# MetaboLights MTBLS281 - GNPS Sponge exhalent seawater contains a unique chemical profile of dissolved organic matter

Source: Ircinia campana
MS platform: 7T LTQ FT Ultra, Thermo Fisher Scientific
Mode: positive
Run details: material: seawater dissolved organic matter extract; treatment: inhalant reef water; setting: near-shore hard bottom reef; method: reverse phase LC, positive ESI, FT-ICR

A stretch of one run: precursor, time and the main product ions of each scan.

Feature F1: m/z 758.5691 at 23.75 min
741.4354	100
727.9675	37
723.3273	39
721.1957	18
715.5326	35
714.0357	24
701.3698	26
639.1932	14
599.4593	17
563.6474	32
538.4842	19
516.1102	16
514.7589	45
509.2260	31

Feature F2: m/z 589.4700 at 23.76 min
572.3966	18
571.7267	17
571.0795	100
561.0294	14
553.2540	11
547.1970	30
545.3239	72
532.6671	11
515.1812	14
502.4893	12
459.4495	16
342.9470	12
287.2282	9
265.2714	9

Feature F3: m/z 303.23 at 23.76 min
285.9929	16
285.1580	100
271.2186	4
266.8686	6
259.1582	4
257.9285	5
257.1096	10
244.1446	6
243.1331	6
233.2646	5
229.0975	4
215.1080	4
205.1210	4
201.0978	3

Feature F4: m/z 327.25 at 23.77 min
310.1323	13
309.1483	100
299.2513	11
295.0853	6
291.3479	5
285.1830	6
280.9763	9
270.8610	9
267.0996	11
262.7797	6
245.7961	5
229.1887	4
215.0611	4
145.0271	5

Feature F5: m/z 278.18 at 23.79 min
261.1212	14
260.0461	91
250.1340	9
236.1253	100
235.2059	33
234.2259	8
232.0288	15
219.1749	22
217.0348	8
204.0223	12
201.0028	9
176.1060	8
174.0291	13
151.1272	9

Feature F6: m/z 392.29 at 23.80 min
375.2086	62
374.1990	100
360.0502	33
356.0503	29
348.6531	36
346.1709	19
334.2386	14
330.1776	12
280.1343	15
274.1162	12
222.2509	13
219.0260	11
149.9479	14
148.8685	21

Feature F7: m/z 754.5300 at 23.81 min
726.2826	3
711.1425	2
709.1107	5
695.4235	100
675.3575	2
656.1599	4
618.0930	5
606.1128	7
579.2929	2
571.4875	18
551.2576	6
480.0877	3
413.1973	5
369.0158	5

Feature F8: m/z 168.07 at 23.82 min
150.9872	11
150.0445	44
140.1339	23
138.0144	56
136.1502	6
127.0419	11
126.0283	100
125.1152	7
123.9377	29
121.9165	6
109.0254	28
108.0636	4
100.0078	10
98.0077	19

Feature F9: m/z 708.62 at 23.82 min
691.0745	30
690.5079	74
689.8063	100
674.2369	22
666.7765	15
652.3371	34
641.1790	20
620.0507	58
568.2616	17
559.1502	26
491.5740	31
419.0055	17
390.0627	27
295.0754	34

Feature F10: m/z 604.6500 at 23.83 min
587.1060	100
586.0958	41
569.3044	16
561.1650	15
560.2164	27
559.3764	41
545.3474	15
539.9872	22
539.1857	21
530.0797	16
475.8906	20
468.0505	17
399.1834	17
384.2010	25

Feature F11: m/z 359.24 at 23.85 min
350.9452	21
342.2150	15
341.1294	100
331.1569	8
323.0640	15
314.0193	20
313.1973	17
301.1830	13
299.1311	12
263.1968	11
262.2376	20
251.2009	10
228.1325	8
188.1419	10

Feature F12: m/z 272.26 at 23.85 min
258.0800	11
257.1800	10
255.2018	91
254.0860	100
244.0702	13
243.1896	16
231.1327	15
230.2737	15
227.0953	18
225.9877	12
213.1799	9
212.1154	11
209.9657	11
169.1047	9

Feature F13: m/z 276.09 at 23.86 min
260.2907	8
259.1346	30
258.1734	100
257.1902	23
248.1742	31
245.1796	7
234.0407	16
232.1674	21
230.0845	20
216.2109	7
215.2076	8
203.1737	8
171.0454	10
168.0379	10

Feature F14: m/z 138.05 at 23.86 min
121.0120	14
120.0521	34
110.1233	25
96.9738	36
96.0321	100
93.9356	8
88.1101	3
68.8903	14

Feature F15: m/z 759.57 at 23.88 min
741.2192	40
724.0291	71
723.4837	100
722.8203	52
720.9141	67
715.1166	39
713.5629	32
704.9624	45
451.4771	41
447.1815	37
437.2623	29
374.3190	33
366.3932	30
359.2848	43

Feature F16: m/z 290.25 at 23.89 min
290.2525	46
273.0850	17
272.0626	64
263.2930	8
262.2198	6
255.1527	6
245.1502	6
244.1813	10
203.2277	10
177.0934	100
175.0493	18
135.0212	46
121.1572	37
94.9720	14

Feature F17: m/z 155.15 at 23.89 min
138.0886	17
136.9611	33
126.8669	6
125.0319	5
113.8423	21
113.0102	8
112.1052	4
111.1498	2
108.9335	4
99.0334	2
94.9759	5
72.9565	100
70.9822	3
56.9723	2

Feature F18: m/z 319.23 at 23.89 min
305.1877	7
302.2177	9
301.1104	100
291.2234	9
287.0175	5
283.0932	12
277.2232	5
274.2241	6
273.1923	12
261.3083	10
240.9285	5
234.9548	6
219.0160	5
207.0389	12

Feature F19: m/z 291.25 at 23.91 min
274.2260	51
273.0743	100
263.0374	25
249.3100	22
244.9838	22
236.2920	15
231.1055	14
178.2081	41
177.1216	88
176.1122	23
136.0825	38
135.0759	29
122.0861	23
120.9560	16

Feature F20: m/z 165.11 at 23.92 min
148.9936	3
147.9820	100
146.9708	16
138.0904	3
137.0375	6
124.0160	69
122.9944	18
121.8792	2
121.1076	13
120.0689	7
109.1082	6
96.9685	2
94.9900	10
82.8914	32

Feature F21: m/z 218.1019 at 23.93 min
203.1064	12
200.0890	100
190.0915	42
186.0759	36
176.9540	18
176.1854	39
175.1032	12
174.0730	12
172.0308	22
168.0496	91
161.1386	17
147.9769	11
140.0216	12
125.9851	54

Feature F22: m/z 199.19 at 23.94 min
182.0901	15
181.0048	100
171.1056	27
157.1209	45
152.9984	21
139.0205	22
125.0801	12
97.0923	18
95.9096	12
83.9573	15
82.9472	14
81.9685	16
80.9451	16
68.9394	16

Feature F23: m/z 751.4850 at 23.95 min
733.0480	17
697.9618	13
691.7371	9
689.5156	7
675.3666	7
671.0043	9
659.2142	5
631.2157	8
551.1912	100
531.2623	8
483.0713	5
407.8649	5
378.9821	6
370.2786	7

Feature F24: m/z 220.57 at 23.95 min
204.1491	34
203.0883	74
202.0597	100
193.2164	7
192.1142	11
189.0787	14
178.0193	7
176.9383	17
175.1275	16
165.0372	12
162.1348	10
161.0628	9
160.0380	12
150.1842	9

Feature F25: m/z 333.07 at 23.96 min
315.1493	100
314.3303	26
305.0199	8
301.3444	27
297.0591	20
289.2426	19
288.3258	7
287.1872	16
285.9418	10
275.0966	8
273.1358	10
271.2609	12
261.2343	8
230.0180	10

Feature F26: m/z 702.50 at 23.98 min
685.1329	100
684.1966	71
665.1839	30
658.9027	20
652.1976	20
645.8421	22
619.0309	17
603.5903	18
579.1547	29
502.7615	17
492.0848	19
491.0567	24
386.7758	25
227.2421	97

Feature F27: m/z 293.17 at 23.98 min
276.0305	17
275.1189	100
274.1342	5
265.2880	17
261.1108	6
257.1328	9
249.1241	8
247.1451	28
233.1475	17
229.1332	7
219.0983	20
218.1104	6
215.2237	6
205.2129	7

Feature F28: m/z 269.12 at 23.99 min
251.8951	12
251.0712	100
241.2532	42
237.1430	8
233.2291	10
228.2063	8
227.2579	28
223.0867	20
213.0505	61
209.1035	8
199.1700	7
194.9118	18
180.9379	11
157.0925	6

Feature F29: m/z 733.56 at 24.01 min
715.4432	66
714.8658	41
689.2690	100
674.7474	22
640.5101	35
622.5775	32
620.8288	21
606.3054	20
516.4310	18
476.3031	27
432.3983	40
390.1626	18
379.1610	25
375.2567	18

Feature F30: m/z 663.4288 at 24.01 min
645.6094	6
645.0326	6
635.1608	4
627.3314	5
623.3894	9
618.9241	9
607.2985	6
603.2656	8
575.2219	4
574.3169	5
546.9633	4
492.2580	4
463.3442	100
445.8017	5
